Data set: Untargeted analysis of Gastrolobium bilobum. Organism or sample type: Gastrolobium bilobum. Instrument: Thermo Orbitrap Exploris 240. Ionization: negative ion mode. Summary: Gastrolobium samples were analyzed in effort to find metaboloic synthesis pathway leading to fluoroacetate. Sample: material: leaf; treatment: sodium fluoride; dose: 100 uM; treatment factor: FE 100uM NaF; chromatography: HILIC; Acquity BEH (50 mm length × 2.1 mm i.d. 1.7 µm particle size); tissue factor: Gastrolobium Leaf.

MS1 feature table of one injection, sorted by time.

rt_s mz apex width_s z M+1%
212 201.9062 2.5e5 9 - -
212 262.9107 5.4e4 2 - -
212 171.8315 2.2e5 10 - -
213 262.9076 7.0e4 1 - -
213 93.0079 4.3e5 2 - -
213 216.8805 1.6e5 7 - -
214 245.8948 2.4e5 12 - -
214 315.8336 6.1e4 7 - -
214 256.8463 8.1e4 9 - -
214 277.9064 5.8e4 8 - -
215 191.8580 5.3e4 6 - -
215 189.8615 6.1e4 6 - -
216 218.8765 8.9e4 7 - -
216 227.0583 5.9e4 5 - -
216 93.0079 3.9e5 4 - -
216 115.9207 3.3e5 7 - -
217 130.9396 5.3e4 2 - -
217 89.0244 3.0e5 5 - -
218 98.9391 4.0e5 7 - -
218 144.9314 5.2e4 1 - -
218 218.8541 1.1e5 9 - -
218 68.9958 6.4e4 2 - -
219 100.9292 5.3e4 2 - -
219 227.0565 6.0e4 1 - -
220 115.9207 3.8e5 7 - -
220 227.0539 6.2e4 4 - -
220 93.0079 3.5e5 1 - -
220 100.9381 5.8e4 3 - -
221 142.9290 4.2e5 16 - -
221 100.9292 5.4e4 2 - -
222 144.9311 5.7e4 2 - -
222 120.0315 1.6e5 2 - -
222 98.9391 4.0e5 6 - -
223 144.9159 5.8e4 8 - -
223 223.8724 6.4e4 5 - -
223 130.9397 6.2e4 5 - -
223 227.0602 5.8e4 5 - -
224 100.9290 5.9e4 3 - -
224 335.7694 5.7e4 5 - -
224 100.9380 5.6e4 1 - -
224 115.9207 3.7e5 2 - -
225 227.0565 6.1e4 3 - -
227 89.0244 2.7e5 5 - -
227 227.0547 4.3e5 1 - -
